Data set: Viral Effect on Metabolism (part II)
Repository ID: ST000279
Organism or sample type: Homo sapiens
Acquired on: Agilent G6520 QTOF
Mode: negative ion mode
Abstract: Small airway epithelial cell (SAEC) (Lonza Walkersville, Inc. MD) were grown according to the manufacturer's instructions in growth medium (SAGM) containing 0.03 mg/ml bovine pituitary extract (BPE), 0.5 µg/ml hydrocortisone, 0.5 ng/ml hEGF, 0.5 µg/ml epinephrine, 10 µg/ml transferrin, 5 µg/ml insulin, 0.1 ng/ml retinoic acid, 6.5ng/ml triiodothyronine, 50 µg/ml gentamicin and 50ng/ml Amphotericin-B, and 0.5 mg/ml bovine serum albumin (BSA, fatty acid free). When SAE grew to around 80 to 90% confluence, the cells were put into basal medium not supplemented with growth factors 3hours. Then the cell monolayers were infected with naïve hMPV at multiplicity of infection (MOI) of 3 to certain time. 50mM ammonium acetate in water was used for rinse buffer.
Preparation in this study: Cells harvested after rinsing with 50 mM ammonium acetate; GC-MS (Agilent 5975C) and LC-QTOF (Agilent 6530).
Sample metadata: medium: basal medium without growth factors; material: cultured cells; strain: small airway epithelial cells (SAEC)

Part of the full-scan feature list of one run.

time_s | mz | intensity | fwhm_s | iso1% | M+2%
1748 | 225.076 | 1.2e3 | 17 | - | -
1749 | 365.248 | 1.1e3 | 16 | - | -
1749 | 475.300 | 1.0e3 | 104 | - | -
1750 | 344.992 | 1.6e3 | 13 | - | -
1750 | 271.024 | 1.4e3 | 9 | - | -
1750 | 288.909 | 1.3e3 | 23 | - | -
1750 | 430.972 | 1.3e3 | 37 | - | -
1751 | 275.222 | 1.2e3 | 11 | - | -
1752 | 156.948 | 1.7e3 | 37 | - | -
1754 | 192.070 | 1.7e3 | 83 | - | -
1754 | 195.034 | 1.0e3 | 8 | - | -
1756 | 220.065 | 1.0e3 | 25 | - | -
1756 | 530.965 | 9.8e2 | 37 | - | -
1757 | 274.053 | 2.5e3 | 93 | - | -
1757 | 225.079 | 1.7e3 | 21 | - | -
1757 | 286.048 | 1.1e3 | 42 | - | -
1758 | 448.264 | 1.3e3 | 93 | - | -
1759 | 263.045 | 1.9e3 | 11 | - | -
1759 | 194.906 | 1.5e3 | 14 | - | -
1760 | 248.052 | 1.3e3 | 36 | - | -
1760 | 334.145 | 9.9e2 | 6 | - | -
1761 | 286.912 | 2.9e3 | 228 | - | -
1761 | 344.995 | 1.4e3 | 17 | - | -
1761 | 605.997 | 1.0e3 | 328 | - | -
1762 | 196.997 | 1.3e3 | 56 | - | -
1764 | 180.994 | 1.6e3 | 14 | - | -
1764 | 351.094 | 1.6e3 | 254 | - | -
1766 | 262.073 | 1.0e3 | 18 | - | -
1768 | 271.023 | 1.3e3 | 19 | - | -
1768 | 263.104 | 1.1e3 | 31 | - | -
1768 | 383.121 | 1.1e3 | 38 | - | -
1770 | 234.049 | 1.2e3 | 45 | - | -
1771 | 344.990 | 1.5e3 | 35 | - | -
1771 | 268.155 | 1.2e3 | 55 | - | -
1771 | 304.169 | 1.0e3 | 68 | - | -
1772 | 341.028 | 1.3e3 | 18 | - | -
1772 | 156.946 | 1.2e3 | 10 | - | -
1772 | 459.307 | 1.1e3 | 66 | - | -
1772 | 261.128 | 1.0e3 | 12 | - | -
1773 | 209.069 | 3.2e3 | 244 | - | -
1775 | 326.020 | 9.8e2 | 24 | - | -
1776 | 253.072 | 2.5e3 | 183 | - | -
1776 | 394.974 | 2.2e3 | 124 | - | -
1776 | 365.109 | 1.4e3 | 138 | - | -
1776 | 248.049 | 1.4e3 | 11 | - | -
1776 | 234.926 | 1.2e3 | 9 | - | -
1778 | 325.184 | 1.3e3 | 102 | - | -
1779 | 195.034 | 1.2e3 | 24 | - | -
1780 | 156.949 | 1.5e3 | 33 | - | -
1781 | 230.991 | 2.7e3 | 50 | - | -
1781 | 263.044 | 2.1e3 | 28 | - | -
1781 | 234.049 | 1.1e3 | 8 | - | -
1782 | 390.250 | 1.2e3 | 113 | - | -
1783 | 307.015 | 1.4e3 | 11 | - | -
1783 | 311.168 | 1.3e3 | 87 | - | -
1784 | 234.923 | 1.1e3 | 41 | - | -
1787 | 210.927 | 1.6e3 | 16 | - | -
1787 | 288.908 | 1.2e3 | 20 | - | -
1788 | 186.974 | 1.2e3 | 67 | - | -
1789 | 271.080 | 1.6e3 | 7 | - | -
1789 | 262.074 | 1.4e3 | 129 | - | -
1792 | 180.992 | 2.0e3 | 123 | - | -
1792 | 459.314 | 1.1e3 | 10 | - | -
1792 | 116.999 | 1.1e3 | 60 | - | -
1793 | 607.382 | 1.8e3 | 147 | - | -
1793 | 418.248 | 1.1e3 | 32 | - | -
1793 | 194.983 | 9.9e2 | 21 | - | -
1794 | 194.937 | 1.6e3 | 10 | - | -
1794 | 435.275 | 9.8e2 | 34 | - | -
1796 | 334.144 | 1.1e3 | 46 | - | -
1796 | 269.247 | 1.0e3 | 54 | - | -
1798 | 345.088 | 1.3e3 | 83 | - | -
1800 | 288.909 | 1.3e3 | 76 | - | -
1800 | 211.064 | 1.3e3 | 162 | - | -
1800 | 448.266 | 1.2e3 | 25 | - | -
1800 | 432.260 | 1.1e3 | 7 | - | -
1801 | 341.030 | 1.7e3 | 28 | - | -
1802 | 274.052 | 2.3e3 | 36 | - | -
1804 | 365.256 | 1.1e3 | 29 | - | -
1804 | 195.035 | 1.0e3 | 18 | - | -
1805 | 271.020 | 1.3e3 | 18 | - | -
1806 | 263.043 | 2.1e3 | 37 | - | -
1806 | 434.286 | 1.1e3 | 8 | - | -
1807 | 461.290 | 1.1e3 | 98 | - | -
1810 | 336.897 | 1.7e3 | 54 | - | -
1810 | 112.986 | 1.1e3 | 37 | - | -
1811 | 230.990 | 2.6e3 | 63 | - | -
1811 | 307.012 | 1.5e3 | 66 | - | -
1811 | 434.292 | 1.3e3 | 33 | - | -
1812 | 444.972 | 1.8e3 | 236 | - | -
1812 | 984.995 | 1.1e3 | 8 | - | -
1812 | 449.284 | 1.1e3 | 30 | - | -
1812 | 956.976 | 1.0e3 | 38 | - | -
1813 | 288.912 | 1.2e3 | 8 | - | -
1813 | 116.997 | 1.0e3 | 34 | - | -
1814 | 258.921 | 1.8e3 | 104 | - | -
1814 | 276.048 | 9.7e2 | 25 | - | -
1816 | 210.925 | 1.4e3 | 8 | - | -
1816 | 365.108 | 1.2e3 | 15 | - | -
1816 | 192.070 | 1.1e3 | 41 | - | -
